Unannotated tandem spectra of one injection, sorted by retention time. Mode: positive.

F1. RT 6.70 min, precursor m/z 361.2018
159.081 12
189.043 18
195.123 11
227.196 3
252.230 9
259.158 9
281.167 4
281.245 100
282.245 21
282.959 4
284.888 7
287.140 12
299.897 16
320.166 12
326.811 6
337.736 11

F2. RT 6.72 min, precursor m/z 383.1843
142.938 8
173.130 6
193.869 2
198.839 2
199.131 1
200.258 2
207.050 7
215.049 7
271.078 6
319.281 9
321.240 6
333.138 6
354.807 6
363.199 12
364.313 3
379.008 8
383.183 100

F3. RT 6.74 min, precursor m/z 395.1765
142.083 19
195.115 7
199.015 4
230.038 6
236.196 24
251.868 5
261.177 17
271.191 18
273.256 15
287.185 28
289.208 21
289.294 13
307.215 4
307.870 20
309.150 11
309.320 18
313.196 19
315.223 30
317.218 17
319.243 12
332.220 25
333.235 24
376.993 11
377.323 31
378.159 12
393.230 18
395.176 100

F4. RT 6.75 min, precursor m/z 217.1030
156.929 10
158.964 10
162.936 5
174.974 11
201.174 5
217.105 100

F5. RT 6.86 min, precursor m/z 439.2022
129.057 15
213.177 11
223.135 15
253.184 18
271.192 32
284.892 29
286.948 11
312.376 13
315.220 20
317.261 15
321.121 13
326.105 14
339.298 16
354.200 18
359.245 71
360.251 14
368.873 12
371.223 13
377.253 16
384.164 12
421.157 12
421.199 37
421.429 12
422.197 19
422.253 13
422.362 14
437.338 14
439.201 100

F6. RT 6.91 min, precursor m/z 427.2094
109.100 5
229.071 8
243.145 3
243.162 5
245.004 5
269.091 3
296.180 7
330.217 5
335.938 2
339.890 6
347.250 4
361.166 2
374.800 4
380.395 2
391.230 5
396.820 5
401.848 5
402.226 4
421.186 5
424.121 3
425.265 5
427.211 100

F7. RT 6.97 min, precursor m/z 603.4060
89.060 8
89.078 3
109.102 4
133.087 5
133.102 5
166.094 4
177.107 4
203.093 4
209.079 3
237.057 3
251.080 4
259.076 3
277.092 3
311.301 6
312.299 4
313.247 4
317.658 3
318.932 4
375.233 5
391.204 5
492.267 3
500.771 4
531.340 4
573.364 4
600.199 3
600.277 3
601.159 6
603.408 100

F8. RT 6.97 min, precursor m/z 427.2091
109.108 10
151.096 8
151.141 6
172.035 1
218.032 7
222.125 9
261.145 12
277.854 9
293.689 7
299.904 10
324.391 11
340.294 5
346.397 2
347.315 26
352.052 1
355.676 2
364.840 9
382.264 6
403.105 5
406.824 6
409.249 6
411.238 5
421.184 7
427.209 100

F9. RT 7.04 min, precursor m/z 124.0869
123.094 9
124.084 100

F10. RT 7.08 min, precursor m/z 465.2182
164.917 8
239.030 7
240.917 7
269.169 11
271.199 19
287.198 8
289.207 29
290.205 9
295.195 17
307.214 10
315.218 19
359.246 26
369.294 15
369.311 14
377.263 14
377.293 8
383.315 10
388.786 8
393.267 7
403.269 34
404.275 11
405.266 7
408.967 9
421.197 7
448.986 7
449.248 18
449.346 10
465.218 100

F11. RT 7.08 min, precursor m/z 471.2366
89.063 9
133.083 5
142.939 11
264.147 5
273.177 5
277.098 3
298.230 7
301.848 5
313.224 6
336.809 4
347.251 8
369.354 5
388.984 6
391.340 11
392.435 2
392.897 3
401.233 4
417.228 2
451.320 3
458.731 5
462.261 4
465.212 7
468.404 5
469.285 4
469.360 3
469.416 5
469.461 7
471.234 100

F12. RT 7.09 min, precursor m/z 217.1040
216.116 4
217.103 100
217.406 6

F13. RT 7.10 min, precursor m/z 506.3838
148.120 8
175.032 8
177.115 7
183.096 6
184.133 10
185.132 9
186.116 6
187.153 6
207.057 6
210.144 5
228.158 5
258.169 27
287.197 5
289.157 5
289.201 5
321.918 6
322.248 5
334.284 16
370.252 6
390.859 7
404.265 4
429.281 5
458.984 4
465.232 6
478.387 5
504.336 35
504.829 13
506.385 100

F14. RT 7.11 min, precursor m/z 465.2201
165.086 14
216.096 7
225.040 14
253.176 12
269.178 11
271.302 14
281.885 7
287.199 11
288.014 7
289.912 16
290.204 9
333.236 12
336.826 17
342.232 11
353.264 10
365.294 7
369.309 10
397.811 15
403.122 12
403.272 10
411.327 10
421.270 10
427.199 9
429.145 8
429.292 10
443.181 8
449.252 7
465.217 100

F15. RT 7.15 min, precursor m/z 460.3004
85.107 14
97.103 14
104.078 12
166.089 9
175.094 8
206.942 10
231.101 8
277.098 9
285.118 10
310.195 10
326.900 10
333.201 8
335.196 11
351.702 12
355.088 11
369.188 9
420.219 10
428.310 13
437.283 11
441.470 10
445.781 9
457.318 12
457.353 9
457.798 11
458.294 12
458.327 11
458.385 8
460.299 100

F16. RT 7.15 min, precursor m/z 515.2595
83.049 8
187.149 8
239.127 9
243.949 2
254.897 8
273.995 5
279.861 5
291.980 8
299.267 7
352.223 5
374.801 7
378.816 5
387.881 3
394.825 7
401.939 8
421.878 7
425.769 2
435.294 3
435.375 18
436.371 5
459.280 7
482.325 7
482.808 16
513.220 7
513.259 13
513.548 9
515.260 100

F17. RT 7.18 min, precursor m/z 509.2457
102.063 9
159.110 9
195.137 9
207.054 9
223.097 10
227.209 12
233.070 12
247.136 9
265.182 12
283.262 17
285.268 15
314.887 8
315.205 9
339.935 9
359.253 20
362.929 11
377.231 14
381.236 11
402.318 8
429.141 9
429.286 17
442.504 14
490.398 10
496.023 10
498.504 9
500.992 10
507.725 8
509.245 100

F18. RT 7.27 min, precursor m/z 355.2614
135.082 6
140.149 6
160.124 9
197.228 9
218.046 9
240.915 7
325.246 12
331.322 11
339.201 3
339.303 7
353.266 8
355.260 100

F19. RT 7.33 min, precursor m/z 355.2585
83.053 13
96.021 8
103.039 8
109.104 12
240.926 8
247.242 7
248.246 10
266.828 2
296.282 10
324.331 6
339.279 4
350.307 10
353.169 15
353.264 10
355.261 100

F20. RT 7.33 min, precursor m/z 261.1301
107.989 2
243.235 9
244.231 12
251.130 14
261.130 100

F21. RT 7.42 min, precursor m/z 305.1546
89.061 10
93.035 12
268.895 5
303.133 9
303.240 10
305.155 100

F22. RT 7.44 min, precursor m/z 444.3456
104.065 18
135.120 8
214.146 4
214.176 4
284.278 15
299.019 3
320.668 4
338.816 7
348.172 12
358.319 10
369.870 13
373.782 13
385.336 9
394.715 26
397.922 14
409.277 15
411.262 9
428.979 8
442.222 10
444.349 100

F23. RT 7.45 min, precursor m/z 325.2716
184.979 18
209.019 23
229.890 5
235.200 20
248.946 12
321.904 5
323.237 12
325.272 100

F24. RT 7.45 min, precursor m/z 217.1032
174.972 11
195.953 10
217.105 100

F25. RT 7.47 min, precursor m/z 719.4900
167.119 4
215.091 6
250.914 6
312.299 12
314.854 6
321.237 6
354.351 6
382.264 8
435.217 3
451.119 6
516.415 5
535.767 4
565.909 6
655.109 7
656.866 5
658.701 4
659.827 6
661.027 8
663.628 6
681.462 4
689.460 5
693.317 4
700.980 4
716.809 7
717.016 7
717.466 9
717.518 4
719.489 100

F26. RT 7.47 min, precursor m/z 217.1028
171.945 35
210.924 29
217.105 100

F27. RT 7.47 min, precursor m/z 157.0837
101.949 25
143.027 31
157.084 100

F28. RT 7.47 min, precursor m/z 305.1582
174.973 14
218.932 12
289.291 11
298.903 13
303.229 12
305.159 100

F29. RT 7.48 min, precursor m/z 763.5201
184.075 3
221.135 4
223.761 2
265.115 3
283.264 3
290.149 3
293.049 2
294.248 3
307.179 3
311.290 3
324.036 3
370.814 3
441.198 3
507.782 4
531.365 3
541.581 3
561.675 2
564.627 2
572.197 4
601.124 2
609.336 3
655.799 2
665.077 5
720.472 2
725.504 3
759.508 4
760.531 5
763.518 100

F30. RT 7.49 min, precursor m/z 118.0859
99.511 17
118.088 100

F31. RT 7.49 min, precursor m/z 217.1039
159.088 9
214.659 12
217.104 100

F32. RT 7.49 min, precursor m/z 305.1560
156.095 12
209.905 14
212.881 10
257.905 11
303.098 12
305.155 100

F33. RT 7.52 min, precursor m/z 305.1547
146.152 4
193.053 13
216.876 12
303.286 8
305.155 100

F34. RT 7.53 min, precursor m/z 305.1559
199.009 12
245.059 12
280.912 11
305.156 100

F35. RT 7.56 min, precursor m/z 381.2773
101.060 19
105.065 7
125.061 22
174.143 20
175.110 17
187.145 16
233.839 22
270.879 14
291.271 23
295.818 19
365.268 19
381.278 100

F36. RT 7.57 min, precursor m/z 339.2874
135.115 8
337.099 12
339.285 100

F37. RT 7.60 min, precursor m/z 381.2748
135.845 1
192.001 5
309.150 9
327.947 2
339.781 6
359.257 4
362.851 6
379.317 4
381.274 100

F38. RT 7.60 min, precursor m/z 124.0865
124.087 100
124.127 19
124.175 5

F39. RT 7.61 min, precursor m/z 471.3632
125.913 2
190.838 6
215.132 12
309.204 9
369.139 10
427.113 6
469.294 9
471.366 100

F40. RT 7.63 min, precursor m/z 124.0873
124.038 21
124.088 100
124.111 8

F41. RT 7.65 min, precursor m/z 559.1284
113.131 85
133.087 58
177.120 56
182.891 59
223.064 21
223.132 19
243.093 47
244.150 38
333.186 69
334.282 62
362.784 44
368.067 100
415.210 61
419.153 66
460.754 59
463.256 62
498.411 30
498.921 21
499.216 19
499.312 11
517.211 44
539.873 44
541.126 50
544.228 47
550.848 44
557.335 39
557.371 35
559.136 88

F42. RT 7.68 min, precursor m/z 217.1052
135.920 11
175.097 15
176.971 8
217.104 100

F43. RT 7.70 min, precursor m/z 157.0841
95.087 21
157.084 100

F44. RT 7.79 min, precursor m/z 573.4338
114.051 5
119.956 3
121.101 5
151.978 3
184.129 4
198.002 4
205.155 3
221.145 4
247.028 4
276.231 5
314.192 3
319.940 5
324.222 4
332.842 3
434.136 3
442.330 3
460.172 2
501.960 4
518.779 3
527.989 5
529.648 2
534.965 3
537.008 5
541.961 4
542.504 3
570.399 4
571.454 3
573.433 100

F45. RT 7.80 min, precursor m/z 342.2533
91.054 6
115.037 5
130.084 6
133.112 11
135.113 6
149.133 6
158.921 5
163.147 8
175.152 7
180.918 8
196.131 11
236.204 7
241.156 6
272.200 7
280.182 5
286.263 7
307.180 5
308.212 8
309.227 9
311.291 6
327.219 8
328.250 9
335.240 3
339.228 7
340.325 5
342.254 100

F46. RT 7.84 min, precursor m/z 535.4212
171.134 5
172.833 9
177.101 38
216.099 18
227.205 27
237.083 14
246.851 27
311.296 100
312.296 51
313.309 59
333.280 15
349.243 37
350.387 18
385.331 70
393.291 26
398.804 10
422.759 25
426.757 13
429.365 51
430.360 24
459.275 21
465.698 7
489.323 24
491.316 20
493.690 18
525.295 26
532.432 12
533.333 17

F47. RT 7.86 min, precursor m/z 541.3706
83.085 4
155.102 4
202.073 4
207.116 6
222.904 3
230.193 4
239.080 3
263.163 3
269.909 4
277.212 1
283.263 3
311.301 4
362.839 2
393.212 3
431.928 5
485.395 4
519.942 2
538.370 2
538.434 3
538.465 3
539.353 4
539.854 5
541.370 100

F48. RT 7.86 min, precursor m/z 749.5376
166.092 3
229.145 2
260.169 2
291.989 1
307.038 2
311.290 2
343.802 2
344.192 1
414.245 3
458.263 2
513.369 2
533.954 2
552.746 1
562.633 2
563.379 1
598.696 1
661.607 2
689.498 3
691.544 1
719.492 2
722.335 3
729.407 2
745.581 1
746.590 1
747.461 2
747.520 6
747.848 1
749.540 100

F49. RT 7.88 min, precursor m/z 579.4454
122.076 3
216.957 7
229.220 9
267.137 9
283.266 8
297.180 9
305.158 10
309.272 7
311.293 100
311.344 8
312.293 46
313.327 8
321.086 7
326.276 14
336.952 13
345.262 4
379.037 9
385.334 13
400.724 7
473.395 7
474.377 5
476.010 7
495.365 7
500.722 9
501.207 6
520.702 4
576.360 7
579.444 42

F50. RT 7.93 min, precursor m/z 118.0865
118.086 100

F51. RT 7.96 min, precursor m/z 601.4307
94.071 11
107.107 2
183.891 11
199.038 2
220.207 16
223.168 8
310.274 4
358.075 6
358.826 11
374.330 8
399.231 8
468.342 9
498.318 3
512.889 7
543.418 8
599.414 65
599.499 4
601.430 100

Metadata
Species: Homo sapiens
Instrument: maXis
Clinical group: healthy
Method: C18 reverse phase, ESI positive, maXis
Extract: ethanol-water 1:1
Material: facial skin swab
Title: Shiseido skin samples
Keywords: skin, beauty products
MassIVE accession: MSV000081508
